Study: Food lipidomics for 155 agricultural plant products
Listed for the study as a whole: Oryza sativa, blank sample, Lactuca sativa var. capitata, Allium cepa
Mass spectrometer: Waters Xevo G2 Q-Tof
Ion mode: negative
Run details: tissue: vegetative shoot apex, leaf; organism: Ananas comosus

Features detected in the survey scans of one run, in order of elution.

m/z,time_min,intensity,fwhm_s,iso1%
187.942,9.37,3.8e2,2,-
698.479,9.37,3.3e2,2,-
197.809,9.37,6.3e2,2,-
300.204,9.38,3.6e2,4,-
672.474,9.39,6.6e2,4,-
783.589,9.39,2.8e2,3,-
123.056,9.40,2.2e2,2,-
219.845,9.40,4.0e2,6,-
101.936,9.40,2.4e2,3,-
146.882,9.40,2.1e2,3,-
758.467,9.41,2.3e2,5,-
674.490,9.41,1.9e2,2,-
199.805,9.42,3.8e2,1,-
121.037,9.42,3.3e2,2,-
159.976,9.42,3.2e2,2,-
130.039,9.43,4.5e2,2,-
699.495,9.43,3.3e2,2,-
697.488,9.43,5.0e2,6,-
106.043,9.43,3.6e2,2,-
191.029,9.43,2.5e2,2,-
322.716,9.43,5.8e2,8,-
257.818,9.43,3.2e2,3,-
789.780,9.44,7.2e2,2,-
125.035,9.44,3.3e2,2,-
201.955,9.44,2.3e2,1,-
139.007,9.45,2.0e2,2,-
219.849,9.45,6.5e2,3,-
197.807,9.45,5.6e2,2,-
320.715,9.45,6.1e2,4,-
197.810,9.45,5.7e2,2,-
318.718,9.45,2.7e2,3,-
673.471,9.46,5.0e2,2,-
142.877,9.46,4.1e2,2,-
319.229,9.46,1.9e2,4,-
187.941,9.46,2.7e2,3,-
136.052,9.46,2.7e2,5,-
297.872,9.46,2.4e2,2,-
134.039,9.47,2.2e2,2,-
789.766,9.48,7.9e2,3,68
195.811,9.48,7.0e2,6,-
142.885,9.48,5.8e2,6,-
219.846,9.48,5.0e2,2,-
158.894,9.48,2.0e2,3,-
221.842,9.49,4.4e2,1,-
674.497,9.49,2.9e2,2,-
673.475,9.50,7.2e2,3,-
669.447,9.50,2.2e2,3,-
139.008,9.51,2.7e2,4,-
133.014,9.51,7.0e2,4,-
695.468,9.51,7.0e2,3,-
697.478,9.51,6.0e2,3,-
672.459,9.51,5.4e2,2,-
197.807,9.51,6.0e2,2,-
195.815,9.51,5.0e2,2,-
286.756,9.52,2.2e2,2,-
320.720,9.53,4.7e2,5,-
115.004,9.53,2.4e2,9,-
696.474,9.53,2.0e2,4,-
324.712,9.53,2.9e2,2,-
265.147,9.53,2.8e2,2,-
123.057,9.53,2.7e2,2,-
734.468,9.55,2.8e2,3,-
669.455,9.55,2.7e2,6,-
698.490,9.56,3.2e2,1,-
758.462,9.56,2.7e2,2,-
187.941,9.56,2.0e2,3,-
695.459,9.56,7.1e2,2,-
700.493,9.56,2.9e2,2,-
673.486,9.56,4.6e2,2,-
157.935,9.56,3.1e2,2,-
106.039,9.56,2.4e2,2,-
221.841,9.57,5.0e2,1,-
159.977,9.57,5.0e2,2,-
123.059,9.57,5.2e2,2,-
138.018,9.57,4.9e2,2,-
130.992,9.57,4.0e2,2,-
191.022,9.59,2.9e2,2,-
133.015,9.59,5.7e2,3,-
187.946,9.59,2.8e2,3,-
696.460,9.60,3.3e2,3,-
137.035,9.60,2.8e2,2,-
181.936,9.60,2.8e2,3,-
182.838,9.60,2.7e2,2,-
159.065,9.61,2.3e2,3,-
144.875,9.61,6.0e2,2,-
152.037,9.61,3.8e2,2,-
187.941,9.62,4.8e2,2,-
699.500,9.62,3.4e2,6,-
146.967,9.63,4.1e2,1,-
101.932,9.63,3.4e2,3,-
318.719,9.63,2.0e2,1,-
219.845,9.64,3.6e2,2,-
221.842,9.64,7.8e2,3,-
693.453,9.65,2.0e2,2,-
324.709,9.65,4.8e2,1,-
109.036,9.65,4.8e2,3,-
144.881,9.65,3.6e2,3,-
199.808,9.66,3.3e2,3,-
115.006,9.66,3.7e2,2,-
757.468,9.66,3.5e2,2,-
